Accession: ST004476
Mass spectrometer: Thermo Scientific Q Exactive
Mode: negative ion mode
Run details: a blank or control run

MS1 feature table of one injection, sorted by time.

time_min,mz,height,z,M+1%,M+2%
14.49,96.939,3.0e4,-,-,-
14.51,119.050,3.0e4,-,-,-
14.52,430.390,2.9e4,-,-,-
14.52,280.957,2.4e4,-,-,-
14.54,156.998,1.6e5,-,-,-
14.55,119.049,2.8e4,-,-,-
14.56,135.045,8.9e4,-,-,-
14.57,91.030,3.2e4,-,-,-
14.58,92.011,1.3e5,-,-,-
14.58,76.012,5.3e4,-,-,-
14.58,92.034,2.2e4,-,-,-
14.59,158.082,6.5e4,-,-,-
14.64,98.974,3.0e4,-,-,-
14.65,135.045,8.1e4,-,-,-
14.67,156.998,1.6e5,-,-,-
14.68,267.090,2.0e4,-,-,-
14.69,92.011,9.6e4,-,-,-
14.69,171.077,2.4e4,-,-,-
14.70,154.939,3.8e4,-,-,-
14.71,140.963,5.7e4,-,-,-
14.71,83.033,2.2e4,-,-,-
14.71,197.958,2.0e4,-,-,-
14.73,156.066,2.0e4,-,-,-
14.74,237.958,2.8e4,-,-,-
14.75,94.951,2.4e4,-,-,-
14.78,105.954,2.8e4,-,-,-
14.79,119.020,2.3e4,-,-,-
14.81,97.001,3.1e4,-,-,-
14.81,105.954,3.0e4,-,-,-
14.81,232.082,2.2e4,-,-,-
14.84,118.992,9.1e4,-,-,-
14.86,336.898,2.7e4,-,-,-
14.86,119.049,2.5e4,-,-,-
14.86,204.000,2.1e4,-,-,-
14.87,156.998,1.6e5,-,-,-
14.87,120.041,2.7e4,-,-,-
14.88,173.957,4.5e4,-,-,-
14.91,105.019,5.4e4,-,-,-
14.92,140.025,2.0e4,-,-,-
14.93,119.021,2.6e4,-,-,-
14.96,200.174,2.3e4,-,-,-
14.97,237.950,7.4e4,-,-,-
14.97,140.963,5.5e4,-,-,-
14.99,135.045,9.6e4,-,-,-
15.01,174.955,2.8e4,-,-,-
15.04,340.924,2.4e4,-,-,-
15.04,258.921,2.2e4,-,-,-
15.05,266.187,2.1e4,-,-,-
15.05,91.030,2.0e4,-,-,-
15.06,96.977,1.0e5,-,-,-
15.06,76.970,8.5e4,-,-,-
15.06,106.025,2.7e4,-,-,-
15.06,95.010,2.6e4,-,-,-
15.08,196.929,5.0e4,-,-,-
15.09,118.993,1.2e5,-,-,-
15.11,259.118,2.2e4,-,-,-
15.12,156.998,1.7e5,-,-,-
15.12,106.041,9.3e4,-,-,-
15.12,182.989,4.5e4,-,-,-
15.12,228.932,2.3e4,-,-,-
15.13,196.994,8.8e4,-,-,-
15.13,155.064,2.7e4,-,-,-
15.13,201.020,2.1e4,-,-,-
15.16,154.947,9.8e4,-,-,-
15.18,130.051,1.5e5,-,-,-
15.18,158.082,9.3e4,-,-,-
15.18,171.077,4.0e4,-,-,-
15.18,152.046,2.8e4,-,-,-
15.18,215.015,2.7e4,-,-,-
15.18,104.043,2.6e4,-,-,-
15.18,105.955,2.5e4,-,-,-
15.18,179.071,2.5e4,-,-,-
15.18,126.031,2.4e4,-,-,-
15.18,122.042,2.4e4,-,-,-
15.18,125.024,2.2e4,-,-,-
15.18,271.228,2.2e4,-,-,-
15.18,138.056,2.1e4,-,-,-
15.18,140.035,2.0e4,-,-,-
15.18,134.025,2.0e4,-,-,-
15.19,232.979,7.9e4,-,-,-
15.19,214.939,3.2e4,-,-,-
15.19,220.082,2.2e4,-,-,-
15.19,274.906,2.1e4,-,-,-
15.19,167.983,2.0e4,-,-,-
15.20,156.998,1.6e5,-,-,-
15.20,134.973,2.2e4,-,-,-
15.22,135.045,9.3e4,-,-,-
15.23,98.974,3.3e4,-,-,-
15.24,232.925,2.9e4,-,-,-
15.24,94.951,2.4e4,-,-,-
15.26,92.011,1.5e5,-,-,-
15.26,123.036,6.9e4,-,-,-
15.26,119.050,4.9e4,-,-,-
15.26,119.021,4.2e4,-,-,-
15.26,156.912,2.6e4,-,-,-
15.26,74.033,2.6e4,-,-,-
15.30,156.998,1.5e5,-,-,-
15.30,136.962,2.3e4,-,-,-
15.33,140.964,6.4e4,-,-,-
15.33,141.071,5.4e4,-,-,-
15.33,183.066,2.2e4,-,-,-
15.33,227.129,2.0e4,-,-,-
15.36,313.931,1.2e5,-,-,-
15.36,118.994,9.7e4,-,-,-
15.36,282.958,7.8e4,-,-,-
15.36,141.070,7.3e4,-,-,-
15.36,247.990,7.2e4,-,-,-
15.36,149.945,5.2e4,-,-,-
15.36,320.047,3.6e4,-,-,-
15.36,106.024,3.2e4,-,-,-
15.36,203.056,2.9e4,-,-,-
15.36,132.868,2.8e4,-,-,-
15.36,126.020,2.2e4,-,-,-
15.36,285.932,2.0e4,-,-,-
15.37,200.954,5.5e4,-,-,-
15.37,260.892,4.6e4,-,-,-
15.37,256.995,2.7e4,-,-,-
15.37,134.865,2.4e4,-,-,-
15.38,118.952,2.4e4,-,-,-
15.38,146.908,2.2e4,-,-,-
15.39,127.897,5.8e4,-,-,-
15.40,158.944,4.0e4,-,-,-
15.41,145.067,2.5e4,-,-,-
15.43,140.963,7.3e4,-,-,-
15.43,103.957,4.4e4,-,-,-
15.44,125.899,1.2e5,-,-,-
15.44,141.072,3.5e4,-,-,-
15.44,97.001,2.3e4,-,-,-
15.46,125.900,1.7e5,-,-,-
15.46,121.074,2.4e4,-,-,-
15.46,203.030,2.3e4,-,-,-
15.46,135.030,2.0e4,-,-,-
15.47,147.946,1.1e5,-,-,-
15.47,122.025,1.1e5,-,-,-
15.47,149.047,4.4e4,-,-,-
15.47,161.035,2.7e4,-,-,-
15.47,192.955,2.4e4,-,-,-
15.47,159.030,2.3e4,-,-,-
15.47,320.984,2.2e4,-,-,-
15.48,175.061,5.1e4,-,-,-
15.48,254.958,5.1e4,-,-,-
15.48,276.940,3.0e4,-,-,-
15.48,205.072,2.3e4,-,-,-
15.48,342.979,2.2e4,-,-,-
15.48,145.014,2.1e4,-,-,-
15.49,260.976,1.6e5,-,-,-
15.49,181.091,1.2e5,-,-,-
15.49,235.181,8.2e4,-,-,-
15.49,364.961,2.1e4,-,-,-
15.49,219.087,2.1e4,-,-,-
15.49,138.067,2.0e4,-,-,-
15.49,125.024,2.0e4,-,-,-
15.50,122.025,9.6e4,-,-,-
15.50,121.041,4.7e4,-,-,-
15.50,120.988,3.5e4,-,-,-
15.50,134.097,2.9e4,-,-,-
15.50,205.035,2.5e4,-,-,-
15.50,74.988,2.4e4,-,-,-
15.50,92.034,2.4e4,-,-,-
15.50,75.029,2.3e4,-,-,-
15.50,179.071,2.2e4,-,-,-
15.51,175.025,4.5e4,-,-,-
15.51,141.030,3.6e4,-,-,-
15.51,105.954,3.1e4,-,-,-
15.51,189.040,2.9e4,-,-,-
15.51,380.934,2.4e4,-,-,-
15.51,126.031,2.3e4,-,-,-
15.52,298.931,1.3e5,-,-,-
15.52,314.946,5.3e4,-,-,-
15.52,256.950,5.0e4,-,-,-
15.52,316.887,3.3e4,-,-,-
15.52,505.988,3.1e4,-,-,-
15.52,299.006,2.6e4,-,-,-
15.52,320.913,2.6e4,-,-,-
15.52,216.919,2.2e4,-,-,-
15.52,79.003,2.0e4,-,-,-
15.52,136.949,2.0e4,-,-,-
15.53,161.913,7.6e4,-,-,-
15.53,238.981,5.8e4,-,-,-
15.53,294.993,4.7e4,-,-,-
15.53,196.903,2.8e4,-,-,-
15.53,288.950,2.6e4,-,-,-
15.53,161.009,2.5e4,-,-,-
15.53,358.869,2.4e4,-,-,-
15.53,219.051,1.9e4,-,-,-
15.54,336.887,1.6e5,-,-,-
15.54,225.098,5.3e4,-,-,-
15.54,473.218,4.9e4,-,-,-
15.54,122.994,4.8e4,-,-,-
15.54,238.910,4.8e4,-,-,-
15.54,165.076,4.2e4,-,-,-
15.54,196.976,3.8e4,-,-,-
15.54,182.988,3.4e4,-,-,-
15.54,292.915,3.1e4,-,-,-
15.54,132.030,2.8e4,-,-,-
15.54,183.077,2.8e4,-,-,-
15.54,169.062,2.4e4,-,-,-
15.54,180.030,2.1e4,-,-,-
15.54,264.109,2.1e4,-,-,-
15.54,196.904,2.0e4,-,-,-
